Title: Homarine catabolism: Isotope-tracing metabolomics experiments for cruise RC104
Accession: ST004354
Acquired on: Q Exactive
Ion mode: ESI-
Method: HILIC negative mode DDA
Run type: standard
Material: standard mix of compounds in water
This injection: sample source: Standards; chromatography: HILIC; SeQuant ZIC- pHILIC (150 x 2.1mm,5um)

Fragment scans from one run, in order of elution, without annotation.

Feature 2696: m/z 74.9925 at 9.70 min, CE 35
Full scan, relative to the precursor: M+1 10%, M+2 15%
BEGIN PEAKS
74.9926  1.00
END PEAKS

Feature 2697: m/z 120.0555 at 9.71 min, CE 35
BEGIN PEAKS
56.9845  0.01
61.9871  0.11
65.0133  0.03
70.0264  0.01
72.9812  0.01
73.0699  0.01
79.0289  0.03
94.1241  0.01
94.9918  0.03
105.0323  0.02
120.0556  1.00
END PEAKS

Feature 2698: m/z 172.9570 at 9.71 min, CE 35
BEGIN PEAKS
65.0133  0.04
67.0289  0.03
74.9926  0.50
75.9935  0.01
76.9688  0.02
81.0446  0.02
90.9702  0.11
91.0290  0.05
94.9794  0.02
105.0447  0.03
106.0399  0.02
111.0803  0.01
119.0240  0.03
130.0401  0.01
131.0355  0.01
131.0604  0.01
132.0558  0.11
132.9833  1.00
133.9840  0.03
146.0351  0.05
146.0715  0.02
154.9465  0.70
154.9580  0.11
155.9457  0.01
172.9574  0.29
END PEAKS

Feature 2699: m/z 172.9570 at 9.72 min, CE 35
BEGIN PEAKS
65.0133  0.04
67.0289  0.02
74.9926  0.50
76.9688  0.02
81.0447  0.02
90.9702  0.12
91.0289  0.04
94.9794  0.02
105.0446  0.03
106.0397  0.01
108.0554  0.01
111.0804  0.01
117.9318  0.01
119.0240  0.03
131.0352  0.02
132.0558  0.11
132.9833  1.00
133.9843  0.04
146.0354  0.04
146.0714  0.02
154.9465  0.72
154.9582  0.14
155.9460  0.02
172.9574  0.27
END PEAKS

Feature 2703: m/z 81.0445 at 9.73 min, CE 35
BEGIN PEAKS
64.0180  0.04
65.0133  0.17
81.0446  1.00
END PEAKS

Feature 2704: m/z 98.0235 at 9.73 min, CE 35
BEGIN PEAKS
54.9767  0.03
70.0286  0.06
81.9520  0.05
98.0235  1.00
END PEAKS

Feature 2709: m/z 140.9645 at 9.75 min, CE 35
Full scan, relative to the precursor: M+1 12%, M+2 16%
BEGIN PEAKS
63.9612  0.05
74.9926  1.00
75.9935  0.01
114.0087  0.02
115.0241  0.01
140.9642  0.02
END PEAKS

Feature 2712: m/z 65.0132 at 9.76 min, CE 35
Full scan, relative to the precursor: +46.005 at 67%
BEGIN PEAKS
64.0055  0.02
64.9690  0.01
65.0133  1.00
END PEAKS

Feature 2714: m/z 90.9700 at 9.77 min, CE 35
BEGIN PEAKS
50.0024  0.12
57.9680  0.01
59.9660  0.02
64.0055  0.01
64.0181  0.04
65.0133  0.02
68.0579  0.01
70.9468  0.01
74.0263  0.01
74.9896  0.18
80.0571  0.01
90.9701  1.00
END PEAKS

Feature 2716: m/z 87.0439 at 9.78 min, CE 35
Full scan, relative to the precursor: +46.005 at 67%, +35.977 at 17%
BEGIN PEAKS
53.2399  0.05
54.3698  0.06
56.6889  0.03
57.2871  0.04
67.0449  0.06
69.6867  0.05
69.8472  0.04
72.8728  0.05
75.7604  0.05
87.0440  1.00
END PEAKS

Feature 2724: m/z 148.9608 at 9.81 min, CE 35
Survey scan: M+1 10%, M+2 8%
BEGIN PEAKS
65.0133  0.02
69.9049  0.01
74.9926  0.56
75.9933  0.02
90.9321  0.04
100.1166  0.01
106.0398  0.06
121.0509  0.02
148.9609  1.00
END PEAKS

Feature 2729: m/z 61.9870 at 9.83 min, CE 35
BEGIN PEAKS
61.9872  1.00
61.9951  0.15
END PEAKS

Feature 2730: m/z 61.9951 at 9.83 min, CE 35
BEGIN PEAKS
61.9872  1.00
61.9951  0.15
END PEAKS

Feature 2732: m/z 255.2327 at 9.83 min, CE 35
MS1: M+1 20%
BEGIN PEAKS
74.9925  0.01
132.9831  0.01
172.9758  0.01
241.9221  0.01
255.2329  1.00
END PEAKS

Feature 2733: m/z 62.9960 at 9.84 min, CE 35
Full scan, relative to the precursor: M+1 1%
BEGIN PEAKS
60.9919  0.01
62.9962  1.00
END PEAKS

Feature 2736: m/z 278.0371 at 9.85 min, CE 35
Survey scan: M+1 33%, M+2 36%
BEGIN PEAKS
53.0611  0.05
67.0727  0.04
74.9926  0.05
117.0977  0.04
167.8574  0.04
174.0405  0.66
192.9720  0.07
202.0352  0.13
223.0310  0.40
225.9425  0.05
227.0040  0.09
232.0314  0.83
248.9990  0.04
251.9644  0.10
252.9497  0.05
260.0266  0.47
278.0374  1.00
END PEAKS

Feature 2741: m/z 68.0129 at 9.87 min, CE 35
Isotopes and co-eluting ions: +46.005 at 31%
BEGIN PEAKS
50.0024  0.39
53.0130  0.01
61.9395  0.01
65.9973  0.03
68.0130  1.00
END PEAKS

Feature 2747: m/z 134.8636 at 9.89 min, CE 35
BEGIN PEAKS
74.9926  0.01
76.9901  0.01
92.0243  0.02
107.0490  0.01
132.9833  0.01
134.8643  1.00
END PEAKS

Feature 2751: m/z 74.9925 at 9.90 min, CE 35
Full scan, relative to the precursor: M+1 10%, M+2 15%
BEGIN PEAKS
74.9926  1.00
END PEAKS

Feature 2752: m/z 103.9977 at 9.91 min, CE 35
BEGIN PEAKS
58.0368  0.50
60.0079  1.00
83.0708  0.22
86.0317  0.55
87.9120  0.20
92.9712  0.28
94.9119  0.20
END PEAKS

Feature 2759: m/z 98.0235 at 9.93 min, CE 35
BEGIN PEAKS
70.0287  0.05
76.1002  0.03
87.0431  0.03
98.0235  1.00
END PEAKS

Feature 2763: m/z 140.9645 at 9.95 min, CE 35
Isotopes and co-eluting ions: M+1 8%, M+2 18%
BEGIN PEAKS
63.9612  0.05
74.9926  1.00
75.9934  0.02
114.0085  0.02
115.0238  0.02
140.9645  0.02
END PEAKS

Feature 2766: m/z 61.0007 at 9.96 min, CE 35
BEGIN PEAKS
60.9919  1.00
END PEAKS

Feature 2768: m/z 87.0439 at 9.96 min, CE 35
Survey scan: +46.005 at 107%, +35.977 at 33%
BEGIN PEAKS
59.9419  0.04
78.9823  0.04
84.0930  0.04
87.0439  1.00
END PEAKS

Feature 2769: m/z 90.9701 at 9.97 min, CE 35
BEGIN PEAKS
50.0024  0.10
59.9660  0.02
64.0054  0.01
64.0181  0.03
65.0132  0.01
74.9896  0.12
90.9701  1.00
END PEAKS

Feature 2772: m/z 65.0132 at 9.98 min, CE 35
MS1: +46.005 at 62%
BEGIN PEAKS
64.0054  0.03
64.9691  0.01
65.0133  1.00
END PEAKS

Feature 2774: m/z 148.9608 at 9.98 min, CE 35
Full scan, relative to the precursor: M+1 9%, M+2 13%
BEGIN PEAKS
65.9973  0.01
74.9926  0.61
75.9934  0.02
82.0399  0.01
90.9323  0.03
90.9701  0.02
106.0399  0.05
122.0348  0.02
134.0034  0.01
137.0950  0.01
148.9610  1.00
END PEAKS

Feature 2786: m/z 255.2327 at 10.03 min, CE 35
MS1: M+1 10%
BEGIN PEAKS
74.9925  0.01
148.9611  0.01
172.9759  0.01
219.0791  0.01
228.9331  0.01
241.9227  0.01
241.9346  0.01
242.9227  0.01
250.9396  0.01
255.2328  1.00
END PEAKS

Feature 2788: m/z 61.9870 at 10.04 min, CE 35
BEGIN PEAKS
61.9871  1.00
61.9951  0.14
END PEAKS

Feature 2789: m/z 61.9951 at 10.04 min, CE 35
BEGIN PEAKS
61.9871  1.00
61.9951  0.15
END PEAKS

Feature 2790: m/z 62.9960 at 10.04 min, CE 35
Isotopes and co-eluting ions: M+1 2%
BEGIN PEAKS
62.9961  1.00
END PEAKS

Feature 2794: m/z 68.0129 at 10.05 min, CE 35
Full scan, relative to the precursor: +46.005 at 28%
BEGIN PEAKS
50.0024  0.36
53.9605  0.01
65.9973  0.03
68.0130  1.00
END PEAKS

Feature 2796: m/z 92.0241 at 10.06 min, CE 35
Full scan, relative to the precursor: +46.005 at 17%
BEGIN PEAKS
50.0024  0.08
65.0133  1.00
65.0500  0.01
65.9972  0.02
67.0770  0.01
67.9000  0.01
87.1034  0.01
92.0242  0.71
END PEAKS

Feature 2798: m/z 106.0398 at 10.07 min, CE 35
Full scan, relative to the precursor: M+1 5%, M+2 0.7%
BEGIN PEAKS
59.9953  0.03
64.0181  0.07
65.0133  0.13
70.9012  0.02
74.0272  0.01
79.0290  0.01
103.9190  0.02
106.0399  1.00
END PEAKS

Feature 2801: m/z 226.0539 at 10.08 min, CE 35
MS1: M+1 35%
BEGIN PEAKS
57.0334  0.98
61.9872  0.29
69.9408  0.05
73.0406  0.05
74.9927  0.09
92.0495  0.08
93.0336  0.04
95.8927  0.04
141.0007  0.33
156.0117  1.00
166.0537  0.09
212.9445  0.06
215.9049  0.17
215.9182  0.20
226.0541  0.79
END PEAKS

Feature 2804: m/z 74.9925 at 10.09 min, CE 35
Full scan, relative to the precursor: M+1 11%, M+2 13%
BEGIN PEAKS
59.9661  0.01
74.9926  1.00
END PEAKS

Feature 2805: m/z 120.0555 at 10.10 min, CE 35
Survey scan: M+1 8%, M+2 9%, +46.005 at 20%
BEGIN PEAKS
53.9370  0.02
58.9727  0.02
61.9871  0.13
65.0132  0.04
65.9973  0.02
70.0385  0.01
70.1013  0.02
73.0950  0.02
79.0289  0.05
94.9918  0.03
120.0556  1.00
END PEAKS

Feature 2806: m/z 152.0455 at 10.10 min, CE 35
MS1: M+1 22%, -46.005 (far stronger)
BEGIN PEAKS
52.9883  0.26
65.0133  0.32
66.9310  0.27
67.0289  0.38
74.9926  0.44
75.9952  0.32
80.9637  0.37
81.0447  0.70
82.0285  0.34
82.0399  0.30
107.9148  0.35
109.0394  0.72
110.0237  0.45
110.0348  0.79
110.0711  0.87
122.0360  0.54
124.0508  0.38
125.0346  0.65
134.0352  0.42
134.9595  0.30
152.0456  1.00
END PEAKS

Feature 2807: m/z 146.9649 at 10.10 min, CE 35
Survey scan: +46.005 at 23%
BEGIN PEAKS
61.9871  1.00
65.0134  0.03
69.9768  0.02
72.9880  0.02
76.0892  0.02
82.0398  0.03
85.0280  0.02
87.0075  0.01
105.0447  0.06
106.0396  0.02
106.9428  0.02
106.9567  0.02
119.0239  0.02
120.0556  0.03
END PEAKS

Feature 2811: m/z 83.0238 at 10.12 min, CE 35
BEGIN PEAKS
55.0177  0.01
65.0133  0.01
83.0239  1.00
END PEAKS
